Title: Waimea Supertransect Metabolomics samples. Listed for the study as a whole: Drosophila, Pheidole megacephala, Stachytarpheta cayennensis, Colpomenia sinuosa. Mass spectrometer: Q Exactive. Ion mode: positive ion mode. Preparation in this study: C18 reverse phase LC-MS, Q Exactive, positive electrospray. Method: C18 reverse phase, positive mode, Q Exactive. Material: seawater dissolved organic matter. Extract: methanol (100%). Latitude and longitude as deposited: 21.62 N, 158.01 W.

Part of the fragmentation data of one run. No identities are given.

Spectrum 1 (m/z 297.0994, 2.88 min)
- "89.060","498"
- "109.102","364"
- "119.086","309"
- "124.076","473"
- "135.081","388"
- "145.101","364"
- "147.081","351"
- "151.076","322"
- "159.081","566"
- "161.096","415"
- "163.076","532"
- "173.097","528"
- "177.055","362"
- "177.092","444"
- "187.075","478"
- "187.112","415"
- "189.091","457"
- "191.070","705"
- "191.107","545"
- "201.092","394"
- "205.050","403"
- "205.086","523"
- "215.107","396"
- "219.064","563"
- "219.101","546"
- "233.081","680"
- "233.116","593"
- "237.076","411"
- "238.181","498"
- "243.103","402"
- "251.090","538"
- "261.077","392"
- "261.113","621"
- "279.087","868"
- "279.119","847"
- "297.095","999"

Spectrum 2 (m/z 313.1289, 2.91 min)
- "85.029","354"
- "95.050","363"
- "99.045","354"
- "109.065","436"
- "119.086","401"
- "121.065","425"
- "137.060","358"
- "147.081","446"
- "151.076","385"
- "161.060","406"
- "163.076","431"
- "175.076","619"
- "177.091","406"
- "179.070","547"
- "189.055","410"
- "189.092","723"
- "191.071","433"
- "203.107","631"
- "207.066","426"
- "207.102","648"
- "213.066","514"
- "217.087","534"
- "221.081","436"
- "231.066","356"
- "231.102","999"
- "235.061","398"
- "235.097","789"
- "240.087","453"
- "249.076","537"
- "249.111","773"
- "259.097","418"
- "267.087","382"
- "277.072","617"
- "277.108","827"
- "295.081","626"
- "295.118","921"

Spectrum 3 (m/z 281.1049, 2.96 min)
- "105.070","267"
- "119.086","205"
- "121.065","231"
- "133.102","264"
- "145.102","240"
- "147.081","419"
- "159.081","293"
- "161.060","338"
- "161.096","398"
- "163.076","230"
- "165.092","224"
- "173.096","208"
- "175.075","491"
- "175.112","318"
- "177.092","225"
- "179.071","232"
- "189.091","435"
- "193.050","226"
- "193.085","327"
- "199.112","220"
- "203.069","419"
- "203.106","298"
- "207.102","242"
- "217.050","311"
- "217.085","538"
- "217.122","304"
- "221.045","253"
- "221.082","295"
- "235.060","279"
- "235.095","551"
- "245.082","247"
- "245.117","386"
- "263.054","297"
- "263.090","610"
- "263.130","375"
- "281.103","999"

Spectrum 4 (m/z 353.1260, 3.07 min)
- "93.071","259"
- "97.066","254"
- "150.055","253"
- "151.076","247"
- "157.101","229"
- "159.081","237"
- "161.097","268"
- "163.076","283"
- "173.096","435"
- "175.076","286"
- "185.096","244"
- "187.076","251"
- "189.092","323"
- "191.070","245"
- "201.092","408"
- "215.108","303"
- "219.065","239"
- "219.102","278"
- "229.087","338"
- "229.124","272"
- "233.045","325"
- "247.097","378"
- "261.113","250"
- "271.098","417"
- "271.134","290"
- "275.056","267"
- "289.110","377"
- "289.145","255"
- "307.118","286"
- "317.109","461"
- "317.138","544"
- "321.107","312"
- "335.077","330"
- "335.117","744"
- "335.151","362"
- "353.121","999"

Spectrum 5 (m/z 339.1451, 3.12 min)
- "95.050","386"
- "109.065","514"
- "123.081","423"
- "135.081","423"
- "145.102","398"
- "159.081","432"
- "161.060","379"
- "161.097","489"
- "173.097","514"
- "175.076","438"
- "187.112","528"
- "189.092","477"
- "201.091","694"
- "205.087","389"
- "215.071","471"
- "215.107","697"
- "217.086","460"
- "229.087","495"
- "229.122","637"
- "231.102","443"
- "233.082","525"
- "233.117","552"
- "243.102","433"
- "247.096","552"
- "257.117","653"
- "261.078","442"
- "261.112","572"
- "275.092","635"
- "275.128","834"
- "279.088","460"
- "285.115","399"
- "293.102","585"
- "303.125","783"
- "303.162","390"
- "321.096","880"
- "321.135","999"

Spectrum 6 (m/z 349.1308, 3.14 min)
- "95.050","159"
- "97.065","111"
- "100.113","261"
- "105.070","134"
- "111.044","102"
- "114.092","170"
- "161.097","111"
- "165.091","126"
- "173.096","112"
- "182.154","106"
- "185.097","114"
- "189.092","103"
- "199.112","118"
- "201.091","119"
- "210.150","189"
- "225.128","147"
- "227.176","132"
- "229.122","130"
- "239.108","106"
- "243.111","181"
- "271.106","301"
- "276.728","161"
- "285.038","112"
- "285.116","154"
- "285.149","120"
- "289.072","111"
- "289.116","301"
- "299.104","281"
- "303.126","201"
- "313.112","159"
- "317.114","378"
- "331.084","193"
- "331.123","347"
- "331.158","138"
- "343.306","167"
- "349.129","999"

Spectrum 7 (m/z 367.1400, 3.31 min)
- "95.050","486"
- "97.065","381"
- "99.044","537"
- "109.065","415"
- "135.081","484"
- "157.102","327"
- "159.081","338"
- "161.097","439"
- "163.076","373"
- "173.095","495"
- "175.075","527"
- "187.112","527"
- "189.092","418"
- "201.091","473"
- "211.112","329"
- "215.107","491"
- "229.085","517"
- "229.123","468"
- "233.081","325"
- "253.123","324"
- "257.118","515"
- "261.112","431"
- "275.128","418"
- "285.113","494"
- "285.149","402"
- "289.110","484"
- "303.090","331"
- "303.125","695"
- "303.160","378"
- "313.144","364"
- "321.134","588"
- "331.118","686"
- "331.155","436"
- "335.122","502"
- "349.128","999"
- "349.165","370"

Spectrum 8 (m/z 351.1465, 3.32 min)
- "109.065","153"
- "123.081","126"
- "135.080","136"
- "157.102","147"
- "159.081","128"
- "173.096","139"
- "177.091","120"
- "185.097","153"
- "187.112","157"
- "189.091","143"
- "203.071","117"
- "203.106","162"
- "215.108","140"
- "217.088","136"
- "227.106","189"
- "231.103","137"
- "241.121","174"
- "245.116","275"
- "259.135","153"
- "269.118","193"
- "273.078","127"
- "273.111","195"
- "287.129","280"
- "287.165","124"
- "291.124","138"
- "293.113","131"
- "301.118","218"
- "305.103","153"
- "305.140","225"
- "315.124","243"
- "315.160","133"
- "319.130","162"
- "333.099","203"
- "333.136","424"
- "333.172","128"
- "351.144","999"

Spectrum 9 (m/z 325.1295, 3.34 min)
- "95.050","267"
- "109.065","280"
- "123.081","260"
- "131.086","259"
- "135.080","275"
- "145.101","280"
- "159.080","299"
- "159.117","306"
- "161.097","300"
- "165.091","265"
- "173.096","386"
- "175.112","284"
- "177.091","334"
- "187.076","282"
- "187.112","293"
- "191.107","346"
- "201.091","394"
- "201.128","252"
- "205.086","334"
- "205.123","295"
- "215.107","495"
- "217.123","281"
- "219.101","526"
- "229.087","299"
- "229.123","260"
- "233.117","364"
- "243.101","333"
- "247.096","502"
- "261.113","713"
- "261.147","292"
- "279.124","317"
- "289.108","459"
- "289.144","746"
- "307.118","755"
- "307.155","417"
- "325.127","999"

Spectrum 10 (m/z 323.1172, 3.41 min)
- "95.050","328"
- "105.071","352"
- "109.065","376"
- "145.102","337"
- "157.101","414"
- "161.096","402"
- "171.116","369"
- "173.097","480"
- "175.075","398"
- "175.112","390"
- "176.107","365"
- "185.097","454"
- "189.091","418"
- "199.112","540"
- "201.091","365"
- "203.071","361"
- "203.107","490"
- "213.128","373"
- "217.087","591"
- "217.122","702"
- "227.107","438"
- "231.101","519"
- "231.138","410"
- "241.123","587"
- "245.079","384"
- "245.117","610"
- "247.111","355"
- "259.095","548"
- "259.133","807"
- "263.092","377"
- "263.128","447"
- "277.108","467"
- "277.140","486"
- "287.129","711"
- "305.104","794"
- "305.140","999"

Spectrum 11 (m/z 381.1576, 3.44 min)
- "93.071","216"
- "99.045","230"
- "109.066","273"
- "119.086","204"
- "131.086","210"
- "135.081","225"
- "157.102","229"
- "161.096","266"
- "163.076","204"
- "173.097","257"
- "177.091","218"
- "185.097","206"
- "188.071","222"
- "203.107","208"
- "215.107","259"
- "217.123","206"
- "225.128","210"
- "229.123","263"
- "243.102","250"
- "243.139","259"
- "257.118","319"
- "271.135","307"
- "289.108","202"
- "299.128","405"
- "299.165","211"
- "303.125","285"
- "317.105","222"
- "317.139","416"
- "327.123","239"
- "327.161","252"
- "335.151","265"
- "345.134","474"
- "345.171","260"
- "363.108","263"
- "363.145","489"
- "381.153","999"

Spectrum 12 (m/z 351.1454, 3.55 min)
- "93.071","140"
- "109.065","162"
- "135.080","175"
- "145.102","131"
- "157.102","208"
- "159.081","147"
- "159.118","134"
- "161.097","131"
- "173.096","153"
- "185.097","142"
- "189.091","145"
- "199.112","236"
- "203.107","175"
- "213.091","154"
- "213.128","146"
- "217.122","172"
- "227.107","190"
- "231.101","186"
- "241.124","161"
- "243.139","131"
- "245.117","239"
- "255.102","163"
- "259.133","152"
- "269.119","149"
- "269.153","181"
- "273.113","188"
- "287.128","312"
- "291.124","176"
- "297.148","140"
- "305.140","256"
- "315.124","214"
- "315.160","184"
- "319.121","134"
- "333.134","440"
- "333.170","271"
- "351.142","999"

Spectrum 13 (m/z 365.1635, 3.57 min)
- "95.050","203"
- "107.086","199"
- "109.066","222"
- "135.081","252"
- "143.086","215"
- "151.076","204"
- "159.081","240"
- "161.097","284"
- "171.116","255"
- "173.097","304"
- "175.076","211"
- "177.092","212"
- "199.112","244"
- "211.113","209"
- "213.092","215"
- "213.127","236"
- "217.086","207"
- "227.107","255"
- "229.123","200"
- "241.121","330"
- "245.119","207"
- "255.111","342"
- "255.139","314"
- "259.134","324"
- "269.118","288"
- "283.134","357"
- "287.129","445"
- "301.117","416"
- "301.147","407"
- "319.120","220"
- "319.155","303"
- "329.139","459"
- "329.176","272"
- "347.113","328"
- "347.151","704"
- "365.159","999"

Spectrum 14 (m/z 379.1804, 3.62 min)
- "83.050","335"
- "93.070","354"
- "95.086","351"
- "99.045","309"
- "107.086","390"
- "119.086","364"
- "125.060","358"
- "147.080","311"
- "157.102","314"
- "161.097","313"
- "173.097","343"
- "181.050","401"
- "199.112","368"
- "227.106","443"
- "229.123","317"
- "241.123","424"
- "245.092","478"
- "255.102","432"
- "255.139","368"
- "269.154","418"
- "273.149","325"
- "283.133","344"
- "297.150","624"
- "301.111","551"
- "301.142","518"
- "315.123","438"
- "315.160","675"
- "319.126","652"
- "329.110","317"
- "333.134","493"
- "333.171","441"
- "343.118","413"
- "343.155","764"
- "347.122","823"
- "361.127","799"
- "361.167","999"

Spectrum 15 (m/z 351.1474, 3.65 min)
- "107.086","232"
- "109.065","210"
- "119.086","199"
- "123.081","234"
- "157.101","196"
- "159.117","205"
- "161.097","226"
- "171.118","224"
- "173.096","214"
- "177.091","192"
- "185.096","219"
- "189.091","261"
- "199.112","274"
- "201.128","185"
- "213.127","208"
- "217.122","224"
- "227.107","240"
- "231.102","221"
- "241.122","254"
- "245.117","351"
- "255.102","197"
- "259.133","247"
- "269.119","237"
- "269.152","197"
- "273.113","308"
- "273.149","222"
- "287.129","364"
- "287.165","309"
- "291.124","206"
- "305.139","368"
- "315.123","297"
- "315.160","344"
- "319.126","219"
- "333.134","506"
- "333.170","433"
- "351.143","999"

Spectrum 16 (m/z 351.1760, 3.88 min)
- "119.086","357"
- "121.102","340"
- "123.081","375"
- "135.081","347"
- "149.096","320"
- "151.076","341"
- "157.101","338"
- "159.117","311"
- "161.096","406"
- "171.117","396"
- "173.096","489"
- "175.112","365"
- "187.113","318"
- "189.091","359"
- "199.113","373"
- "203.107","361"
- "213.127","424"
- "217.123","345"
- "227.108","363"
- "231.102","335"
- "241.123","390"
- "245.117","465"
- "255.138","347"
- "259.132","334"
- "269.154","348"
- "273.113","432"
- "273.147","448"
- "287.128","523"
- "287.165","653"
- "305.139","431"
- "305.176","496"
- "315.122","408"
- "315.160","706"
- "333.133","665"
- "333.171","970"
- "351.180","999"

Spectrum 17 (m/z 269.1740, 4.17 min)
- "81.071","131"
- "93.070","141"
- "95.086","129"
- "105.071","98"
- "107.086","199"
- "109.065","108"
- "109.102","87"
- "119.086","140"
- "121.065","88"
- "121.102","207"
- "123.081","159"
- "131.086","147"
- "133.101","123"
- "135.081","125"
- "135.117","105"
- "145.101","211"
- "147.117","152"
- "149.060","101"
- "149.096","153"
- "159.117","103"
- "163.112","159"
- "173.096","114"
- "173.133","230"
- "177.091","170"
- "191.107","253"
- "195.102","95"
- "205.123","184"
- "205.160","97"
- "209.117","177"
- "219.101","108"
- "223.132","154"
- "233.154","235"
- "237.113","99"
- "251.126","142"
- "251.165","136"
- "269.174","999"

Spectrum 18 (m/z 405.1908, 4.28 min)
- "93.071","291"
- "95.050","185"
- "95.086","250"
- "105.071","199"
- "107.086","278"
- "109.065","264"
- "109.102","204"
- "119.086","170"
- "121.101","280"
- "133.102","247"
- "135.081","240"
- "137.061","183"
- "137.097","236"
- "145.102","206"
- "151.076","199"
- "157.102","170"
- "159.118","228"
- "161.097","171"
- "163.076","179"
- "165.092","178"
- "173.097","189"
- "175.076","189"
- "175.113","222"
- "179.108","184"
- "187.113","196"
- "299.165","185"
- "323.166","226"
- "327.161","196"
- "341.176","278"
- "359.186","254"
- "369.170","200"
- "369.209","295"
- "373.166","195"
- "387.176","430"
- "387.224","448"
- "405.189","999"

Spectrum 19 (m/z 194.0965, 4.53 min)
- "107.050","9"
- "135.044","106"
- "152.062","5"
- "194.097","999"

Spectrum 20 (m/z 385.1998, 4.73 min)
- "81.071","183"
- "91.055","121"
- "93.071","142"
- "95.086","190"
- "99.045","110"
- "105.071","157"
- "107.086","238"
- "109.065","161"
- "119.086","227"
- "121.102","220"
- "123.081","173"
- "131.086","107"
- "133.066","129"
- "133.102","161"
- "135.081","139"
- "143.086","147"
- "145.102","135"
- "147.081","120"
- "149.096","168"
- "157.102","174"
- "159.117","190"
- "161.097","180"
- "171.117","149"
- "173.097","107"
- "175.112","133"
- "199.112","129"
- "211.113","113"
- "229.124","111"
- "265.123","112"
- "325.179","144"
- "339.195","141"
- "339.231","123"
- "350.206","126"
- "367.153","153"
- "367.192","267"
- "385.201","999"
